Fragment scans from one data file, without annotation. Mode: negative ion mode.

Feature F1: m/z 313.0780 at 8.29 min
<mzs>91.0210 267.2679 74.9894 184.0151 183.0120 93.0001 185.0063 75.0075 59.0127 255.2322 92.0200 74.0235 185.0219 283.2622 266.2859 83.0486 278.2477 251.2393 265.2533 198.0306 87.0074 297.0472 115.0086 264.9799 299.0247</mzs>
<intensities>1000 302 158 129 120 91 54 33 28 28 25 22 18 17 17 16 15 14 13 13 12 12 12 11 10</intensities>

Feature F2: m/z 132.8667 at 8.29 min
<mzs>132.8673 115.0021 91.0294 65.0136 71.0125 107.0355</mzs>
<intensities>1000 14 12 11 8 5</intensities>

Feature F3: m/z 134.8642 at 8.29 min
<mzs>134.8641 92.0238 65.0135 107.0360</mzs>
<intensities>1000 71 11 10</intensities>

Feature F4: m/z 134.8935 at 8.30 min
<mzs>134.8927 92.0238 107.0355 65.0134 99.9248</mzs>
<intensities>1000 250 28 23 21</intensities>

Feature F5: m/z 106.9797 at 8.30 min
<mzs>65.0134 106.9796 64.0182 79.9560 66.0171 66.0086 80.9640 65.9975</mzs>
<intensities>1000 395 324 99 32 26 22 20</intensities>

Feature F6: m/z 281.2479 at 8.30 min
<mzs>281.2464 281.1754 281.3223</mzs>
<intensities>1000 7 6</intensities>

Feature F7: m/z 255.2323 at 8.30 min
<mzs>255.2321</mzs>
<intensities>1000</intensities>

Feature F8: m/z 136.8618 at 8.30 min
<mzs>136.8617 93.0337 108.0206 93.0280 80.9632 129.0579</mzs>
<intensities>1000 41 20 8 7 6</intensities>

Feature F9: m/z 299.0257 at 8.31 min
<mzs>282.9957 253.2518 266.9616 283.9952 149.0090 299.0219 150.9870 83.0493 251.2383 267.9638 281.2463 150.0099 268.9412 59.0127 151.0049 208.9772 265.9829 271.2523 75.0075 74.0057 73.9818 223.0259 96.9589 183.0094 297.2452 264.2313 254.2544</mzs>
<intensities>1000 756 177 158 126 125 55 53 32 27 27 24 21 20 20 19 18 18 17 17 16 14 12 12 12 12 10</intensities>

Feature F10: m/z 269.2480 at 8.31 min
<mzs>269.2491 269.3156 269.3014 269.1780</mzs>
<intensities>1000 7 6 5</intensities>

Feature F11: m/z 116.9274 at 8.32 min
<mzs>116.9270 99.9248 73.0286 100.9251 90.0086</mzs>
<intensities>1000 153 32 8 6</intensities>

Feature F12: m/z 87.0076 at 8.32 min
<mzs>87.0022 87.0074 86.0064 87.0440</mzs>
<intensities>1000 904 114 81</intensities>

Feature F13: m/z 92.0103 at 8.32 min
<mzs>65.0134 74.9893 59.0127 50.0024 65.9974 59.9663 75.9892 75.9615 64.0182 76.9693 63.0269</mzs>
<intensities>1000 616 403 315 149 58 50 50 41 34 25</intensities>

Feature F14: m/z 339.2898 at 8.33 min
<mzs>183.0120 184.0186 197.0262 57.9746 170.0028 198.0340 339.2852 312.2409 239.0749 255.2316</mzs>
<intensities>1000 125 77 53 48 38 34 26 26 23</intensities>

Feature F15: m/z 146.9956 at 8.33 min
<mzs>121.0322 103.0209 105.0440 60.9739 61.9871 82.0398 106.0403 65.0134 68.9944 129.0185</mzs>
<intensities>1000 270 122 96 74 72 62 60 58 35</intensities>

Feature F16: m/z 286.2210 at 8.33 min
<mzs>286.2217 255.2322 239.2380 83.0494 154.9450 78.9577 159.1016 59.0127 79.9568 155.8329 103.0513</mzs>
<intensities>1000 222 164 159 87 79 75 73 71 63 61</intensities>

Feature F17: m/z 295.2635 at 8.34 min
<mzs>295.2636 269.2491</mzs>
<intensities>1000 21</intensities>

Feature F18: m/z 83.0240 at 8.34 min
<mzs>83.0242 66.9581 68.0006</mzs>
<intensities>1000 6 5</intensities>

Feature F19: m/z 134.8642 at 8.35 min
<mzs>134.8641 92.0239 107.0352 99.9248 65.0134 80.9640</mzs>
<intensities>1000 61 13 8 7 6</intensities>

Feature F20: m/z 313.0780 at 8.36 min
<mzs>91.0209 74.9893 267.2679 93.0000 184.0151 183.0119 185.0044 75.0072 92.0200 297.0472 59.9663 83.0494 264.9845 185.0219</mzs>
<intensities>1000 148 127 87 65 62 25 22 15 12 12 12 12 11</intensities>

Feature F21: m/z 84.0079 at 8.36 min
<mzs>84.0088 68.0006 81.0337</mzs>
<intensities>1000 363 220</intensities>

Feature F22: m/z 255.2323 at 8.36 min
<mzs>255.2321 255.2934 255.1665</mzs>
<intensities>1000 5 5</intensities>

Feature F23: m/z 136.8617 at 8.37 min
<mzs>136.8617 93.0338 108.0206 79.9560 80.9640 78.9577 120.9592 116.9148</mzs>
<intensities>1000 49 17 12 12 7 6 5</intensities>

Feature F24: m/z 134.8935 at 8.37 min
<mzs>134.8927 92.0238 65.0134 107.0353 65.9974 66.0090 99.9248 106.0403 107.0236 80.9640</mzs>
<intensities>1000 315 55 37 29 21 21 17 16 13</intensities>

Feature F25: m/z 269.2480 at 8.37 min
<mzs>269.2491 269.3156 269.3013 269.1780</mzs>
<intensities>1000 7 6 6</intensities>

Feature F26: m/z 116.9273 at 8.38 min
<mzs>116.9270 99.9247 73.0286 90.0088 100.9253</mzs>
<intensities>1000 152 41 9 8</intensities>

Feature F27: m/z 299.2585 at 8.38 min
<mzs>282.9957 299.2586 253.2519 283.9951 266.9597 149.0088 83.0493 150.9873 254.2544 151.0049 268.9412 281.2463 59.0127 75.0075 267.9638 251.2393 74.9901 282.9656 208.9772 81.0337 223.0259 129.0547 187.1337 225.2231 96.9589 284.9742 73.9818 185.0084</mzs>
<intensities>1000 823 673 154 148 114 76 68 62 38 28 25 24 22 22 18 18 17 17 16 14 14 12 11 11 11 11 11</intensities>

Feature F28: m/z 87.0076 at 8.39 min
<mzs>87.0074 59.0127</mzs>
<intensities>1000 66</intensities>

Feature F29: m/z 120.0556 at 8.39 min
<mzs>120.0560 79.9561 61.9871 79.0293 65.0134 65.9975</mzs>
<intensities>1000 224 76 72 39 33</intensities>

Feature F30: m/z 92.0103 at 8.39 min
<mzs>74.9894 65.0135 59.9663 75.9892 59.0128 50.0024 75.9608 65.9975 76.9867 76.9685 75.9935 64.0182</mzs>
<intensities>1000 242 95 88 53 52 50 33 31 20 18 14</intensities>

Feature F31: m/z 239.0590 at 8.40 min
<mzs>223.0292 91.0208 224.0265 74.9899 92.9999 59.0126 149.0086</mzs>
<intensities>1000 134 131 39 15 13 12</intensities>

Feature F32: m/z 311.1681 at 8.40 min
<mzs>311.1668 183.0118 184.0183 197.0256 198.0336 170.0025 216.0084</mzs>
<intensities>1000 189 45 11 11 7 6</intensities>

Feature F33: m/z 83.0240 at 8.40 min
<mzs>83.0242 68.0005 56.0005</mzs>
<intensities>1000 16 5</intensities>

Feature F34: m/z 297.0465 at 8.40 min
<mzs>149.0089 297.0470 264.9840 281.0131 269.2503 183.0116 265.9828 282.9962 150.0092 270.2527 282.0175 223.0284 184.0189 74.9899 279.2318 93.0000 251.2393 89.0420 59.0127 283.9955 112.9847 253.2520 96.9589 266.9635 265.0308 198.0336</mzs>
<intensities>1000 750 611 281 163 160 88 76 64 52 50 50 42 38 25 20 20 19 16 12 12 12 12 12 11 10</intensities>

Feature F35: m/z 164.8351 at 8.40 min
<mzs>149.0089 74.9893 164.8360 150.0074 91.0209 93.0000 121.0278</mzs>
<intensities>1000 62 43 41 39 30 12</intensities>

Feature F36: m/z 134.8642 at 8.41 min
<mzs>134.8641 92.0238 107.0356 99.9245 80.9640 65.0134</mzs>
<intensities>1000 60 14 11 6 5</intensities>

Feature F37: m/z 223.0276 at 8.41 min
<mzs>223.0261 74.9894 149.0091 206.9967 93.0001</mzs>
<intensities>1000 75 48 36 25</intensities>

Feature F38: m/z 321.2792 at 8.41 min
<mzs>321.2771 78.9579 96.9591 80.9643 209.0938 79.9560 110.0358 303.2715 293.2857</mzs>
<intensities>1000 122 94 25 18 11 9 6 6</intensities>

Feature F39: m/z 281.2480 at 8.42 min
<mzs>281.2464 59.0127</mzs>
<intensities>1000 5</intensities>

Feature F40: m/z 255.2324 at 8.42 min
<mzs>255.2321 255.2978</mzs>
<intensities>1000 7</intensities>

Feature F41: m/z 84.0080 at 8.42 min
<mzs>84.0081 68.0006</mzs>
<intensities>1000 121</intensities>

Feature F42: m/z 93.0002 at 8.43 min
<mzs>74.9900 93.0000 65.0133 76.9866 75.9890 65.9974 76.9692 59.9662 75.9612 50.0027 59.0127 75.9935 66.0170 64.0056 60.9657 66.0337</mzs>
<intensities>1000 979 369 195 183 131 97 67 60 55 39 28 22 19 13 12</intensities>

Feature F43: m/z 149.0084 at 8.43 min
<mzs>149.0090 74.9894 93.0001 65.0134 106.0403 82.0398 121.0278</mzs>
<intensities>1000 81 30 11 6 6 6</intensities>

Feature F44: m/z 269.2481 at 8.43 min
<mzs>269.2491 269.3156 269.3013 269.1923</mzs>
<intensities>1000 8 5 5</intensities>

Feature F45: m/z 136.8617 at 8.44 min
<mzs>136.8617 93.0337 108.0204 99.9248 65.9975 80.9640 78.9577 94.0291 79.9560 65.0134</mzs>
<intensities>1000 90 29 14 10 9 9 7 6 5</intensities>

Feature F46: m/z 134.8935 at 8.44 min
<mzs>134.8927 92.0239 107.0355 65.0134 99.9248 80.9640</mzs>
<intensities>1000 171 40 20 18 15</intensities>

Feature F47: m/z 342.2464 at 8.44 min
<mzs>283.2625 75.0075 284.2678 83.0488 72.9918 281.2869 269.2492 265.2533 59.0127 311.2910 186.0093 295.3017 280.2666 296.2574 63.9611 76.0112 71.0485 285.2740 184.0155 79.9560 89.0230 201.8054 215.1663 85.0410 193.1189 162.0969</mzs>
<intensities>1000 475 299 87 38 36 32 32 28 26 25 25 23 23 22 21 21 20 20 20 18 18 17 17 16 16</intensities>

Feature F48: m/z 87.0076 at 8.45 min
<mzs>87.0074 59.0127 84.8981</mzs>
<intensities>1000 56 27</intensities>

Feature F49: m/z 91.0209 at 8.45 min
<mzs>74.9893 91.0209 65.0134 59.9662 50.0023 59.0126 75.9614 75.9892</mzs>
<intensities>1000 241 81 69 45 31 30 30</intensities>

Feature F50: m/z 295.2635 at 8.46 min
<mzs>295.2636 269.2495</mzs>
<intensities>1000 17</intensities>

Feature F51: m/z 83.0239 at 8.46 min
<mzs>83.0242 68.0006</mzs>
<intensities>1000 17</intensities>

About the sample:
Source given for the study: Rattus norvegicus
Instrument: Thermo Q Exactive HF-X Orbitrap
Method: negative ion mode, reversed phase HSS T3
Run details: chromatography: Reversed phase; ACQUITY UPLC HSS T3 (100 x 2.1mm,1.8um); material: Rat H9C2 cell line
Title: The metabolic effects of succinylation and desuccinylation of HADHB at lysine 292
